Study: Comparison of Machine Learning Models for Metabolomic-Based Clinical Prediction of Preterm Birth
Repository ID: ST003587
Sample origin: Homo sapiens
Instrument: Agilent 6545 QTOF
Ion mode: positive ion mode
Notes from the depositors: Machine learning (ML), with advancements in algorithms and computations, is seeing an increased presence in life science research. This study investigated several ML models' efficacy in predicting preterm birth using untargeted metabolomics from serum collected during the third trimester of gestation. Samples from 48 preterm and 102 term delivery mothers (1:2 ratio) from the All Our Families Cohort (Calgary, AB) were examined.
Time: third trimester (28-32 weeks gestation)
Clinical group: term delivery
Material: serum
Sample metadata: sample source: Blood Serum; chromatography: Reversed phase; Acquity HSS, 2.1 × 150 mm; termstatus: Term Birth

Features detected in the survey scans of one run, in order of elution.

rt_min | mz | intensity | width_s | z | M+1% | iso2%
1.28 | 273.094 | 4.9e2 | 9 | - | - | -
1.29 | 240.084 | 8.3e2 | 11 | - | - | -
1.29 | 176.550 | 5.2e2 | 6 | - | - | -
1.29 | 111.020 | 4.7e2 | 10 | - | - | -
1.29 | 207.044 | 4.6e2 | 7 | - | - | -
1.29 | 159.028 | 2.3e3 | 8 | - | - | -
1.29 | 154.047 | 2.2e3 | 15 | - | - | -
1.29 | 217.103 | 9.5e2 | 8 | - | - | -
1.29 | 219.084 | 7.3e2 | 9 | - | - | -
1.29 | 186.074 | 7.3e2 | 5 | - | - | -
1.29 | 110.975 | 6.7e2 | 8 | - | - | -
1.29 | 161.030 | 5.0e2 | 16 | - | - | -
1.29 | 235.048 | 4.2e2 | 4 | - | - | -
1.30 | 170.012 | 1.1e3 | 7 | - | - | -
1.30 | 172.040 | 7.7e2 | 7 | - | - | -
1.30 | 185.984 | 4.4e2 | 8 | - | - | -
1.31 | 201.073 | 9.2e2 | 9 | - | - | -
1.31 | 174.081 | 7.5e2 | 8 | - | - | -
1.31 | 243.083 | 6.2e2 | 11 | - | - | -
1.31 | 131.929 | 5.8e2 | 28 | - | - | -
1.31 | 215.053 | 2.1e3 | 7 | - | - | -
1.31 | 357.007 | 8.2e2 | 4 | - | - | -
1.31 | 275.110 | 4.6e2 | 6 | - | - | -
1.32 | 244.994 | 2.6e3 | 12 | - | - | -
1.32 | 228.084 | 9.9e2 | 7 | - | - | -
1.32 | 193.974 | 9.6e2 | 6 | - | - | -
1.32 | 81.009 | 5.4e2 | 9 | - | - | -
1.32 | 259.025 | 5.1e2 | 14 | - | - | -
1.32 | 175.059 | 4.2e2 | 3 | - | - | -
1.32 | 188.000 | 9.5e2 | 12 | - | - | -
1.33 | 131.001 | 1.7e3 | 38 | - | - | -
1.33 | 219.017 | 9.1e2 | 9 | - | - | -
1.33 | 235.000 | 7.6e2 | 12 | - | - | -
1.33 | 337.041 | 1.3e3 | 12 | - | - | -
1.33 | 215.089 | 9.2e2 | 8 | - | - | -
1.33 | 260.966 | 4.5e2 | 13 | - | - | -
1.34 | 133.535 | 4.0e2 | 3 | - | - | -
1.35 | 199.058 | 1.6e3 | 9 | - | - | -
1.35 | 112.530 | 1.0e3 | 24 | - | - | -
1.35 | 107.523 | 4.0e2 | 3 | - | - | -
1.35 | 229.067 | 1.3e3 | 10 | - | - | -
1.35 | 114.025 | 4.0e2 | 10 | - | - | -
1.36 | 117.054 | 1.1e3 | 5 | - | - | -
1.36 | 94.504 | 1.0e3 | 21 | - | - | -
1.36 | 98.059 | 4.9e2 | 15 | - | - | -
1.38 | 187.094 | 5.7e2 | 9 | - | - | -
1.40 | 102.013 | 4.0e2 | 7 | - | - | -
1.40 | 163.018 | 4.5e2 | 28 | - | - | -
1.42 | 269.053 | 1.4e3 | 27 | - | - | -
1.42 | 213.092 | 4.1e2 | 8 | - | - | -
1.43 | 162.998 | 4.3e2 | 4 | - | - | -
1.44 | 249.028 | 6.5e2 | 7 | - | - | -
1.44 | 216.054 | 5.3e2 | 10 | - | - | -
1.45 | 87.100 | 2.8e3 | 10 | - | - | -
1.45 | 134.107 | 1.6e3 | 10 | - | - | -
1.45 | 191.972 | 7.6e2 | 37 | - | - | -
1.45 | 211.093 | 4.8e2 | 7 | - | - | -
1.47 | 154.084 | 8.4e2 | 8 | - | - | -
1.48 | 213.109 | 4.1e2 | 3 | - | - | -
1.49 | 176.066 | 1.2e3 | 10 | - | - | -
1.49 | 327.095 | 7.2e2 | 5 | - | - | -
1.50 | 163.048 | 6.2e2 | 7 | - | - | -
1.50 | 191.023 | 5.7e2 | 6 | - | - | -
1.51 | 189.007 | 5.6e2 | 7 | - | - | -
1.51 | 235.048 | 1.1e3 | 5 | - | - | -
1.51 | 152.032 | 6.2e2 | 5 | - | - | -
1.53 | 182.079 | 1.1e3 | 7 | - | - | -
1.53 | 247.106 | 4.2e2 | 14 | - | - | -
1.54 | 225.123 | 8.0e2 | 8 | - | - | -
1.55 | 128.070 | 1.4e3 | 5 | - | - | -
1.55 | 170.012 | 4.4e2 | 5 | - | - | -
1.56 | 109.075 | 8.8e2 | 4 | - | - | -
1.56 | 86.060 | 8.2e2 | 6 | - | - | -
1.56 | 100.076 | 4.4e2 | 9 | - | - | -
1.57 | 203.089 | 2.0e3 | 9 | - | - | -
1.57 | 138.053 | 1.8e3 | 6 | - | - | -
1.58 | 88.932 | 9.2e2 | 49 | - | - | -
1.58 | 98.060 | 6.1e2 | 5 | - | - | -
1.58 | 174.052 | 4.9e2 | 6 | - | - | -
1.58 | 286.044 | 4.8e2 | 26 | - | - | -
1.59 | 153.065 | 1.6e3 | 7 | - | - | -
1.59 | 90.976 | 4.2e2 | 8 | - | - | -
1.59 | 86.517 | 2.5e3 | 42 | - | - | -
1.59 | 152.070 | 1.6e3 | 7 | - | - | -
1.59 | 178.010 | 4.8e2 | 37 | - | - | -
1.59 | 186.056 | 4.4e2 | 5 | - | - | -
1.59 | 90.948 | 4.3e2 | 52 | - | - | -
1.60 | 85.498 | 5.3e2 | 38 | - | - | -
1.61 | 294.154 | 1.3e3 | 11 | - | - | -
1.61 | 276.143 | 6.4e2 | 11 | - | - | -
1.61 | 181.026 | 5.9e2 | 5 | - | - | -
1.61 | 198.989 | 5.3e2 | 29 | - | - | -
1.64 | 204.123 | 8.2e2 | 6 | - | - | -
1.64 | 189.006 | 5.4e2 | 5 | - | - | -
1.64 | 327.095 | 4.0e2 | 3 | - | - | -
1.65 | 149.019 | 2.5e3 | 4 | - | - | -
1.65 | 150.052 | 1.4e3 | 12 | - | - | -
1.65 | 314.120 | 3.9e2 | 4 | - | - | -
1.66 | 118.028 | 4.2e2 | 2 | - | - | -
1.67 | 111.968 | 3.9e2 | 28 | - | - | -
1.68 | 162.036 | 1.2e3 | 6 | - | - | -
1.68 | 246.103 | 1.2e3 | 7 | - | - | -
1.68 | 237.035 | 1.1e3 | 5 | - | - | -
1.68 | 198.149 | 9.9e2 | 5 | - | - | -
1.68 | 323.063 | 5.3e2 | 5 | - | - | -
1.68 | 98.025 | 4.5e2 | 5 | - | - | -
1.68 | 175.060 | 1.7e3 | 6 | - | - | -
1.69 | 146.118 | 5.0e2 | 5 | - | - | -
1.69 | 124.037 | 4.0e2 | 3 | - | - | -
1.69 | 168.063 | 2.0e3 | 5 | - | - | -
1.69 | 88.075 | 9.3e2 | 5 | - | - | -
1.69 | 116.013 | 7.3e2 | 6 | - | - | -
1.69 | 90.976 | 4.9e2 | 6 | - | - | -
1.70 | 72.937 | 1.8e3 | 101 | - | - | -
1.70 | 96.044 | 5.5e2 | 5 | - | - | -
1.70 | 165.063 | 4.5e2 | 5 | - | - | -
1.71 | 182.985 | 1.4e3 | 96 | - | - | -
1.73 | 258.119 | 6.0e2 | 6 | - | - | -
1.74 | 157.084 | 2.7e3 | 6 | - | - | -
1.74 | 179.079 | 5.2e2 | 8 | - | - | -
1.75 | 203.139 | 2.3e3 | 7 | - | - | -
1.75 | 115.076 | 1.1e3 | 5 | - | - | -
1.76 | 141.049 | 7.2e2 | 7 | - | - | -
1.76 | 132.044 | 6.1e2 | 7 | - | - | -
1.76 | 217.039 | 5.8e2 | 6 | - | - | -
1.76 | 97.065 | 5.4e2 | 7 | - | - | -
1.76 | 219.054 | 4.9e2 | 5 | - | - | -
1.77 | 189.052 | 1.1e3 | 7 | - | - | -
1.77 | 168.123 | 1.0e3 | 5 | - | - | -
1.77 | 133.051 | 6.3e2 | 5 | - | - | -
1.77 | 106.533 | 4.2e2 | 5 | - | - | -
1.77 | 261.094 | 3.9e2 | 8 | - | - | -
1.77 | 293.090 | 1.4e3 | 4 | - | - | -
1.77 | 166.018 | 4.9e2 | 3 | - | - | -
1.77 | 361.077 | 4.7e2 | 4 | - | - | -
1.77 | 56.964 | 4.7e2 | 7 | - | - | -
1.78 | 299.107 | 6.2e2 | 3 | - | - | -
1.78 | 252.039 | 6.1e2 | 4 | - | - | -
1.78 | 184.028 | 5.9e2 | 5 | - | - | -
1.78 | 190.108 | 5.1e2 | 6 | - | - | -
1.78 | 275.109 | 5.0e2 | 15 | - | - | -
1.78 | 109.023 | 4.9e2 | 4 | - | - | -
1.78 | 210.988 | 4.4e2 | 4 | - | - | -
1.78 | 124.990 | 1.7e3 | 4 | - | - | -
1.78 | 303.035 | 6.7e2 | 5 | - | - | -
1.78 | 89.060 | 4.5e2 | 6 | - | - | -
1.79 | 190.046 | 4.7e2 | 6 | - | - | -
1.79 | 246.206 | 4.9e2 | 11 | - | - | -
1.80 | 201.073 | 1.8e3 | 7 | - | - | -
1.80 | 153.066 | 8.0e2 | 6 | - | - | -
1.80 | 293.147 | 7.3e2 | 6 | - | - | -
1.80 | 167.013 | 4.1e2 | 20 | - | - | -
1.80 | 217.154 | 9.2e2 | 17 | - | - | -
1.82 | 169.057 | 5.1e2 | 6 | - | - | -
1.82 | 193.997 | 1.3e3 | 38 | - | - | -
1.82 | 163.018 | 3.9e2 | 7 | - | - | -
1.83 | 255.084 | 4.6e2 | 7 | - | - | -
1.84 | 199.058 | 3.9e2 | 6 | - | - | -
1.85 | 125.068 | 1.4e3 | 5 | - | - | -
1.85 | 103.086 | 1.2e3 | 5 | - | - | -
1.85 | 223.105 | 1.1e3 | 7 | - | - | -
1.86 | 187.057 | 1.3e3 | 6 | - | - | -
1.86 | 259.078 | 7.7e2 | 8 | - | - | -
1.87 | 152.068 | 9.6e2 | 8 | - | - | -
1.87 | 210.074 | 8.7e2 | 7 | - | - | -
1.87 | 133.034 | 7.1e2 | 4 | - | - | -
1.87 | 90.976 | 4.1e2 | 9 | - | - | -
1.88 | 235.034 | 1.5e3 | 5 | - | - | -
1.88 | 269.185 | 5.4e2 | 9 | - | - | -
1.88 | 88.509 | 5.1e2 | 44 | - | - | -
1.88 | 157.047 | 2.0e3 | 5 | - | - | -
1.88 | 196.094 | 1.3e3 | 6 | - | - | -
1.88 | 107.523 | 4.6e2 | 4 | - | - | -
1.89 | 90.091 | 6.8e2 | 12 | - | - | -
1.89 | 89.940 | 4.2e2 | 27 | - | - | -
1.89 | 116.016 | 7.9e2 | 5 | - | - | -
1.90 | 149.037 | 4.6e2 | 3 | - | - | -
1.90 | 91.504 | 4.0e2 | 22 | - | - | -
1.91 | 184.094 | 6.3e2 | 5 | - | - | -
1.91 | 239.175 | 3.9e2 | 6 | - | - | -
1.91 | 231.084 | 2.6e3 | 6 | - | - | -
1.91 | 171.020 | 2.0e3 | 5 | - | - | -
1.91 | 119.090 | 4.1e2 | 7 | - | - | -
1.93 | 273.094 | 9.8e2 | 9 | - | - | -
1.93 | 116.070 | 8.1e2 | 6 | - | - | -
1.94 | 330.115 | 4.6e2 | 5 | - | - | -
1.94 | 141.023 | 4.5e2 | 5 | - | - | -
1.95 | 217.038 | 9.5e2 | 6 | - | - | -
1.95 | 234.133 | 8.2e2 | 15 | - | - | -
1.95 | 219.017 | 6.5e2 | 9 | - | - | -
1.95 | 225.073 | 5.5e2 | 5 | - | - | -
1.95 | 181.058 | 4.8e2 | 6 | - | - | -
1.95 | 359.068 | 1.7e3 | 4 | - | - | -
1.95 | 277.059 | 1.6e3 | 6 | - | - | -
1.95 | 331.069 | 8.3e2 | 4 | - | - | -
1.95 | 226.038 | 7.4e2 | 5 | - | - | -
1.95 | 239.077 | 6.3e2 | 7 | - | - | -
1.95 | 114.025 | 6.1e2 | 5 | - | - | -
1.96 | 147.003 | 2.7e3 | 6 | - | - | -
1.96 | 185.012 | 8.7e2 | 6 | - | - | -
1.96 | 242.010 | 8.7e2 | 6 | - | - | -
1.96 | 182.078 | 6.4e2 | 7 | - | - | -
1.96 | 259.048 | 4.4e2 | 5 | - | - | -
1.96 | 357.051 | 4.2e2 | 3 | - | - | -
1.96 | 166.039 | 2.4e3 | 4 | 2 | 18 | -
1.96 | 231.017 | 2.0e3 | 5 | - | - | -
1.96 | 100.076 | 1.3e3 | 10 | - | - | -
1.96 | 337.086 | 6.2e2 | 4 | - | - | -
1.96 | 138.053 | 5.7e2 | 5 | - | - | -
1.96 | 139.006 | 5.6e2 | 7 | - | - | -
1.96 | 139.535 | 5.0e2 | 6 | - | - | -
1.96 | 315.041 | 4.8e2 | 4 | - | - | -
1.97 | 124.991 | 1.7e3 | 6 | - | - | -
1.97 | 204.123 | 1.7e3 | 5 | - | - | -
1.97 | 93.010 | 1.3e3 | 5 | - | - | -
1.97 | 166.018 | 7.0e2 | 5 | - | - | -
1.98 | 247.072 | 1.8e3 | 6 | - | - | -
1.98 | 151.036 | 5.6e2 | 6 | - | - | -
1.98 | 181.133 | 4.7e2 | 7 | - | - | -
1.98 | 323.156 | 4.3e2 | 5 | - | - | -
1.98 | 253.118 | 6.8e2 | 6 | - | - | -
1.98 | 130.966 | 5.3e2 | 131 | - | - | -
1.98 | 321.141 | 4.9e2 | 9 | - | - | -
1.99 | 141.072 | 1.1e3 | 12 | - | - | -
2.00 | 289.125 | 5.1e2 | 14 | - | - | -
2.00 | 198.989 | 4.0e2 | 12 | - | - | -
2.01 | 183.063 | 8.4e2 | 7 | - | - | -
2.02 | 195.063 | 6.0e2 | 5 | - | - | -
2.02 | 262.128 | 4.3e2 | 10 | - | - | -
2.03 | 246.133 | 6.4e2 | 9 | - | - | -
2.04 | 113.024 | 5.6e2 | 10 | - | - | -
2.04 | 122.096 | 6.5e2 | 11 | - | - | -
2.06 | 97.969 | 8.1e2 | 102 | - | - | -
2.06 | 144.048 | 1.1e3 | 4 | - | - | -
2.07 | 159.064 | 4.3e2 | 5 | - | - | -
2.09 | 272.135 | 8.4e2 | 5 | - | - | -
2.09 | 158.002 | 1.2e3 | 120 | - | - | -
2.09 | 88.075 | 8.9e2 | 9 | - | - | -
2.09 | 90.976 | 4.0e2 | 12 | - | - | -
2.10 | 127.073 | 9.7e2 | 6 | - | - | -
2.10 | 242.100 | 5.8e2 | 6 | - | - | -
2.11 | 189.043 | 1.8e3 | 4 | - | - | -
2.11 | 215.089 | 1.0e3 | 9 | - | - | -
2.11 | 158.027 | 5.4e2 | 4 | - | - | -
2.14 | 222.112 | 4.8e2 | 8 | - | - | -
2.14 | 123.092 | 4.1e2 | 29 | - | - | -
2.15 | 156.026 | 1.3e3 | 5 | - | - | -
2.15 | 156.063 | 1.0e3 | 5 | - | - | -
2.15 | 203.089 | 6.2e2 | 7 | - | - | -
2.15 | 162.091 | 4.0e2 | 7 | - | - | -
2.16 | 167.056 | 4.1e2 | 4 | - | - | -
2.17 | 227.052 | 8.0e2 | 6 | - | - | -
2.17 | 191.079 | 2.1e3 | 6 | - | - | -
2.17 | 163.034 | 5.6e2 | 4 | - | - | -
2.17 | 124.076 | 4.7e2 | 5 | - | - | -
2.18 | 101.060 | 8.3e2 | 5 | - | - | -
2.18 | 267.133 | 4.9e2 | 4 | - | - | -
2.19 | 132.053 | 4.8e2 | 4 | - | - | -
2.20 | 240.084 | 7.1e2 | 7 | - | - | -
2.20 | 186.074 | 6.6e2 | 5 | - | - | -
2.20 | 212.000 | 6.4e2 | 5 | - | - | -
2.20 | 201.073 | 4.0e2 | 9 | - | - | -
2.21 | 320.095 | 6.5e2 | 8 | - | - | -
2.21 | 98.518 | 1.4e3 | 5 | - | - | -
2.21 | 247.049 | 1.3e3 | 5 | - | - | -
2.21 | 299.048 | 6.7e2 | 3 | - | - | -
2.22 | 99.044 | 1.6e3 | 6 | - | - | -
2.22 | 277.065 | 6.3e2 | 3 | - | - | -
2.22 | 196.028 | 4.1e2 | 3 | - | - | -
2.22 | 228.066 | 7.1e2 | 6 | - | - | -
2.22 | 136.028 | 4.4e2 | 3 | - | - | -
2.23 | 139.036 | 1.7e3 | 7 | - | - | -
2.23 | 124.028 | 1.7e3 | 6 | - | - | -
2.25 | 157.047 | 1.8e3 | 5 | - | - | -
2.25 | 216.196 | 5.4e2 | 6 | - | - | -
2.25 | 164.920 | 6.1e2 | 36 | - | - | -
2.25 | 173.042 | 6.0e2 | 5 | - | - | -
2.25 | 193.045 | 6.0e2 | 4 | - | - | -
2.26 | 168.065 | 7.5e2 | 6 | - | - | -
2.26 | 113.060 | 6.9e2 | 4 | - | - | -
2.26 | 233.033 | 4.6e2 | 4 | - | - | -
2.26 | 275.109 | 4.4e2 | 8 | - | - | -
2.27 | 247.128 | 6.9e2 | 6 | - | - | -
2.27 | 204.123 | 6.8e2 | 8 | - | - | -
2.27 | 183.063 | 5.1e2 | 16 | - | - | -
2.28 | 167.013 | 3.9e2 | 2 | - | - | -
2.30 | 195.110 | 4.1e2 | 5 | - | - | -
2.30 | 237.110 | 4.0e2 | 3 | - | - | -
2.31 | 139.962 | 4.0e2 | 5 | - | - | -
2.32 | 152.069 | 1.1e3 | 8 | - | - | -
2.33 | 130.086 | 2.5e3 | 10 | - | - | -
2.33 | 145.035 | 6.8e2 | 109 | - | - | -
2.33 | 228.969 | 5.2e2 | 33 | - | - | -
2.34 | 177.949 | 6.0e2 | 17 | - | - | -
2.35 | 156.063 | 2.1e3 | 5 | - | - | -
2.35 | 155.068 | 7.3e2 | 5 | - | - | -
2.36 | 169.047 | 1.7e3 | 7 | - | - | -
2.36 | 149.020 | 4.5e2 | 7 | - | - | -
2.36 | 91.504 | 4.3e2 | 28 | - | - | -
2.38 | 194.118 | 5.8e2 | 9 | - | - | -
2.38 | 164.032 | 8.6e2 | 5 | - | - | -
2.38 | 305.085 | 4.3e2 | 7 | - | - | -
2.38 | 239.139 | 4.1e2 | 6 | - | - | -
2.40 | 167.013 | 4.4e2 | 60 | - | - | -
2.41 | 122.964 | 4.1e2 | 73 | - | - | -
2.42 | 275.109 | 6.5e2 | 6 | - | - | -
2.42 | 111.091 | 1.1e3 | 5 | - | - | -
2.43 | 136.075 | 6.7e2 | 7 | - | - | -
2.43 | 105.935 | 5.4e2 | 119 | - | - | -
2.43 | 202.144 | 1.1e3 | 6 | - | - | -
2.43 | 229.104 | 5.8e2 | 17 | - | - | -
2.43 | 224.089 | 5.3e2 | 6 | - | - | -
2.44 | 209.092 | 2.0e3 | 5 | - | - | -
2.44 | 136.526 | 4.0e2 | 9 | - | - | -
2.46 | 234.133 | 1.9e3 | 7 | - | - | -
2.46 | 227.186 | 1.1e3 | 6 | - | - | -
2.46 | 203.022 | 5.4e2 | 5 | - | - | -
2.46 | 141.052 | 5.3e2 | 4 | - | - | -
2.46 | 192.065 | 4.2e2 | 6 | - | - | -
2.46 | 247.105 | 5.2e2 | 15 | - | - | -
2.46 | 282.119 | 3.9e2 | 5 | - | - | -
2.47 | 201.073 | 8.0e2 | 7 | - | - | -
2.47 | 216.123 | 6.8e2 | 6 | - | - | -
2.47 | 215.053 | 2.0e3 | 10 | - | - | -
2.47 | 195.082 | 1.7e3 | 15 | - | - | -
2.47 | 243.083 | 9.8e2 | 8 | - | - | -
2.48 | 260.149 | 6.1e2 | 9 | - | - | -
2.49 | 168.063 | 9.0e2 | 6 | - | - | -
2.50 | 225.123 | 1.7e3 | 8 | - | - | -
2.52 | 172.096 | 6.0e2 | 11 | - | - | -
2.52 | 239.088 | 5.4e2 | 7 | - | - | -
2.52 | 118.065 | 4.5e2 | 5 | - | - | -
2.53 | 102.046 | 7.1e2 | 6 | - | - | -
2.53 | 93.070 | 6.7e2 | 6 | - | - | -
2.53 | 283.165 | 5.1e2 | 18 | - | - | -
2.53 | 191.078 | 4.2e2 | 4 | - | - | -
2.53 | 149.059 | 2.1e3 | 6 | - | - | -
2.53 | 91.054 | 1.3e3 | 5 | - | - | -
2.53 | 77.039 | 1.3e3 | 6 | - | - | -
2.53 | 105.070 | 6.4e2 | 6 | - | - | -
2.53 | 250.038 | 5.8e2 | 5 | - | - | -
2.53 | 189.073 | 4.2e2 | 6 | - | - | -
2.54 | 188.068 | 1.6e3 | 5 | - | - | -
2.54 | 167.067 | 4.9e2 | 13 | - | - | -
2.54 | 210.050 | 1.5e3 | 5 | - | - | -
2.55 | 122.088 | 6.2e2 | 6 | - | - | -
2.56 | 328.138 | 8.0e2 | 15 | - | - | -
2.56 | 273.094 | 5.7e2 | 8 | - | - | -
2.57 | 175.107 | 8.5e2 | 6 | - | - | -
2.57 | 98.059 | 5.2e2 | 6 | - | - | -
2.59 | 229.068 | 1.0e3 | 11 | - | - | -
2.59 | 118.047 | 8.9e2 | 4 | - | - | -
2.59 | 189.043 | 1.8e3 | 5 | - | - | -
2.60 | 113.060 | 7.0e2 | 5 | - | - | -
2.60 | 92.536 | 9.6e2 | 5 | - | - | -
2.60 | 224.089 | 6.7e2 | 7 | - | - | -
2.60 | 87.080 | 6.7e2 | 4 | - | - | -
2.60 | 222.128 | 6.1e2 | 6 | - | - | -
2.60 | 233.033 | 4.1e2 | 5 | - | - | -
2.61 | 193.045 | 5.0e2 | 13 | - | - | -
2.63 | 199.058 | 2.1e3 | 6 | - | - | -
2.63 | 221.126 | 8.4e2 | 4 | - | - | -
2.64 | 184.028 | 1.0e3 | 5 | - | - | -
2.64 | 191.068 | 9.8e2 | 6 | - | - | -
2.64 | 237.107 | 7.1e2 | 5 | - | - | -
2.64 | 90.028 | 8.5e2 | 5 | - | - | -
2.64 | 215.125 | 7.0e2 | 5 | - | - | -
2.64 | 183.099 | 4.0e2 | 5 | - | - | -
2.66 | 187.057 | 1.1e3 | 7 | - | - | -
2.66 | 261.059 | 3.9e2 | 4 | - | - | -
2.67 | 158.118 | 1.6e3 | 5 | - | - | -
2.68 | 211.057 | 4.6e2 | 12 | - | - | -
2.68 | 285.178 | 1.2e3 | 6 | - | - | -
2.68 | 173.080 | 7.7e2 | 9 | - | - | -
2.69 | 90.091 | 1.8e3 | 8 | - | - | -
2.69 | 114.091 | 1.1e3 | 7 | - | - | -
2.69 | 204.123 | 8.6e2 | 5 | - | - | -
2.70 | 125.071 | 2.6e3 | 4 | - | - | -
2.70 | 128.951 | 1.3e3 | 271 | - | - | -
2.70 | 133.105 | 9.0e2 | 7 | - | - | -
2.71 | 169.084 | 9.4e2 | 9 | - | - | -
2.72 | 190.143 | 5.3e2 | 5 | - | - | -
2.72 | 88.509 | 4.9e2 | 69 | - | - | -
2.72 | 170.081 | 4.1e2 | 7 | - | - | -
2.74 | 160.957 | 5.1e2 | 126 | - | - | -
2.75 | 187.094 | 8.9e2 | 5 | - | - | -
2.75 | 326.243 | 4.6e2 | 5 | - | - | -
2.75 | 186.074 | 1.1e3 | 4 | - | - | -
2.76 | 179.067 | 5.1e2 | 5 | - | - | -
2.76 | 143.070 | 4.5e2 | 4 | - | - | -
2.76 | 181.084 | 4.5e2 | 4 | - | - | -
2.76 | 180.033 | 3.9e2 | 4 | - | - | -
2.77 | 273.094 | 3.9e2 | 4 | - | - | -
2.77 | 139.075 | 1.6e3 | 5 | - | - | -
2.77 | 217.104 | 6.3e2 | 7 | - | - | -
2.78 | 146.041 | 9.0e2 | 5 | - | - | -
2.78 | 139.006 | 6.3e2 | 6 | - | - | -
2.78 | 100.017 | 5.9e2 | 5 | - | - | -
2.78 | 165.052 | 4.5e2 | 4 | - | - | -
2.79 | 120.531 | 1.7e3 | 5 | - | - | -
